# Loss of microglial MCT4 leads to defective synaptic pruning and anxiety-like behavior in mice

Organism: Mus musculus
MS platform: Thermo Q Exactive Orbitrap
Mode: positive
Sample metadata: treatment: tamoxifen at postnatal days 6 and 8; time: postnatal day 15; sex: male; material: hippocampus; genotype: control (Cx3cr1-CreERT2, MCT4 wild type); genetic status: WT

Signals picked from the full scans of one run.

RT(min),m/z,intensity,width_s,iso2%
1.16,97.065,4.0e4,10,-
1.16,121.101,4.0e4,4,-
1.17,211.132,4.0e4,4,-
1.17,115.075,7.5e4,8,-
1.17,190.979,4.8e4,37,-
1.17,89.002,4.1e4,3,-
1.17,236.995,3.0e4,6,-
1.18,92.522,2.7e5,58,-
1.18,126.972,2.1e5,51,-
1.18,110.023,2.0e5,4,-
1.18,103.032,1.6e5,16,-
1.18,101.528,8.0e4,4,-
1.18,190.993,7.3e4,10,-
1.18,110.029,4.0e4,5,-
1.18,265.079,2.9e4,2,-
1.18,196.017,7.2e5,8,-
1.18,130.008,7.1e5,44,-
1.18,271.916,5.6e5,13,-
1.18,148.019,4.3e5,45,-
1.18,328.915,3.9e5,5,-
1.18,208.039,3.5e5,5,-
1.18,312.943,3.4e5,4,-
1.18,111.985,3.0e5,26,-
1.18,84.960,2.9e5,58,-
1.18,171.035,2.8e5,14,-
1.18,176.014,2.8e5,43,-
1.18,111.541,2.4e5,17,-
1.18,199.030,2.1e5,26,-
1.18,130.509,2.1e5,16,-
1.18,220.935,2.0e5,4,-
1.18,112.967,1.8e5,57,-
1.18,207.985,1.8e5,38,-
1.18,96.961,1.5e5,67,-
1.18,84.057,1.5e5,9,-
1.18,231.084,1.4e5,3,-
1.18,130.534,1.4e5,10,-
1.18,217.105,1.3e5,3,-
1.18,162.998,1.3e5,12,-
1.18,255.944,1.2e5,9,-
1.18,182.994,1.2e5,44,-
1.18,180.045,1.1e5,7,-
1.18,154.486,1.0e5,5,-
1.18,220.891,7.2e4,4,-
1.18,118.065,6.9e4,9,-
1.18,109.101,6.7e4,58,-
1.18,164.067,6.6e4,4,-
1.18,366.865,6.3e4,12,-
1.18,296.971,6.1e4,11,-
1.18,326.920,6.1e4,5,-
1.18,260.011,6.0e4,14,-
1.18,266.011,5.8e4,7,-
1.18,125.038,5.8e4,21,-
1.18,285.893,5.7e4,6,-
1.18,236.957,5.6e4,20,-
1.18,126.956,5.5e4,49,-
1.18,277.965,5.5e4,4,-
1.18,300.920,5.4e4,2,-
1.18,608.088,5.4e4,40,-
1.18,141.994,5.1e4,13,-
1.18,210.933,4.8e4,31,-
1.18,183.982,4.5e4,18,-
1.18,118.032,4.5e4,11,-
1.18,231.971,4.4e4,7,-
1.18,157.029,4.3e4,3,-
1.18,201.991,4.3e4,14,-
1.18,150.996,4.3e4,9,-
1.18,181.123,4.0e4,2,-
1.18,140.000,3.8e4,6,-
1.18,254.949,3.7e4,7,-
1.18,214.517,3.5e4,2,-
1.18,147.077,3.3e4,5,-
1.19,104.030,5.6e5,20,-
1.19,138.495,3.2e5,17,-
1.19,82.022,2.4e5,23,-
1.19,123.049,2.0e5,7,-
1.19,198.001,1.3e5,38,-
1.19,213.983,1.1e5,7,-
1.19,164.930,9.7e4,19,-
1.19,181.015,7.6e4,7,-
1.19,230.890,7.6e4,11,-
1.19,191.022,7.2e4,6,-
1.19,235.960,7.0e4,9,-
1.19,100.112,6.1e4,5,-
1.19,130.492,5.6e4,12,-
1.19,141.051,5.2e4,13,-
1.19,219.988,4.7e4,9,-
1.19,82.019,4.6e4,15,-
1.19,209.102,4.3e4,2,-
1.19,156.984,4.1e4,2,-
1.19,194.022,4.0e4,7,-
1.19,168.010,3.9e4,11,-
1.19,115.979,3.5e4,2,-
1.19,184.961,3.4e4,2,-
1.19,209.974,3.3e4,2,-
1.19,94.521,3.1e4,3,-
1.19,112.520,6.6e4,5,-
1.19,113.036,6.4e4,11,-
1.19,106.029,5.3e4,5,-
1.19,199.015,4.6e4,8,-
1.19,103.034,3.4e4,4,-
1.20,68.993,4.2e5,17,-
1.20,110.016,2.9e5,7,-
1.20,174.999,9.0e4,5,-
1.20,135.992,7.1e4,16,-
1.20,110.027,6.1e4,16,-
1.20,131.049,5.2e4,7,-
1.20,282.905,4.2e4,6,-
1.20,144.024,3.1e4,3,-
1.20,102.533,2.8e5,20,-
1.20,140.021,1.8e5,5,-
1.20,193.974,1.8e5,6,-
1.20,152.947,1.3e5,6,-
1.20,182.978,1.1e5,7,-
1.20,145.036,7.9e4,16,-
1.20,103.532,5.3e4,4,-
1.20,149.023,5.2e4,2,-
1.21,83.063,2.0e5,6,-
1.21,83.063,1.2e5,1,-
1.22,157.029,3.4e4,8,-
1.22,139.112,3.4e4,9,-
1.23,159.006,6.5e4,41,-
1.23,149.060,5.6e4,12,-
1.23,152.057,3.0e4,2,-
1.23,98.509,1.3e5,3,-
1.23,243.017,4.2e4,5,-
1.23,158.036,4.1e4,3,-
1.23,326.920,4.0e4,2,-
1.23,136.076,3.7e4,11,-
1.23,101.509,3.5e4,6,-
1.24,171.993,5.3e5,43,-
1.24,110.016,2.2e5,10,-
1.24,113.960,1.5e5,13,-
1.24,163.491,1.1e5,15,-
1.24,182.977,1.1e5,13,-
1.24,94.547,7.4e4,10,-
1.24,139.076,6.9e4,50,-
1.24,323.888,6.3e4,11,-
1.24,127.967,6.0e4,32,-
1.24,119.037,6.0e4,18,-
1.24,89.060,5.7e4,39,-
1.24,112.520,5.2e4,2,-
1.24,237.955,4.9e4,14,-
1.24,104.532,4.5e4,17,-
1.24,113.970,4.4e4,4,-
1.24,170.958,4.2e4,2,-
1.24,100.513,3.8e4,4,-
1.24,167.006,3.8e4,2,-
1.24,155.001,3.8e4,12,-
1.24,230.009,3.6e4,2,-
1.24,124.041,3.4e4,4,-
1.24,183.138,3.1e4,7,-
1.24,275.960,3.1e4,3,-
1.24,81.045,2.9e4,2,-
1.24,116.002,5.2e5,56,-
1.24,185.024,1.7e5,4,-
1.24,247.943,1.4e5,10,-
1.24,298.877,1.4e5,2,-
1.24,339.904,8.8e4,2,-
1.24,288.922,8.8e4,3,-
1.24,131.534,8.6e4,8,-
1.24,133.975,7.6e4,4,-
1.24,179.991,6.3e4,16,-
1.24,135.970,4.9e4,2,-
1.24,165.983,4.4e4,10,-
1.24,210.050,4.3e4,3,-
1.24,118.032,3.9e4,12,-
1.24,212.001,3.9e4,3,-
1.24,380.887,3.8e4,5,-
1.24,299.913,3.7e4,2,-
1.24,100.112,3.7e4,4,-
1.24,121.101,3.6e4,2,-
1.24,327.881,3.2e4,3,-
1.24,164.008,3.1e4,4,-
1.24,98.071,2.6e4,5,-
1.25,193.989,5.6e4,22,-
1.25,167.977,3.7e4,25,-
1.25,141.965,3.1e4,3,-
1.25,110.017,1.6e5,4,-
1.25,102.031,9.3e4,3,-
1.25,278.063,4.1e4,3,-
1.25,137.096,4.0e4,2,-
1.25,288.942,2.6e4,3,-
1.27,151.983,3.3e4,4,-
1.27,89.002,3.0e4,2,-
1.27,68.993,3.0e5,1,-
1.27,107.517,4.9e4,30,-
1.27,213.185,3.5e4,3,-
1.28,269.247,2.6e4,2,-
1.29,140.982,3.0e4,2,-
1.29,143.963,3.0e4,2,-
1.29,150.014,2.9e4,4,-
1.30,90.523,8.9e4,10,-
1.30,112.520,4.6e4,4,-
1.30,143.107,3.2e4,4,-
1.30,189.980,2.9e4,3,-
1.30,160.970,8.2e4,25,-
1.30,111.023,8.1e4,3,-
1.30,197.993,5.2e4,34,-
1.30,296.971,4.7e4,7,-
1.30,170.961,4.1e4,5,-
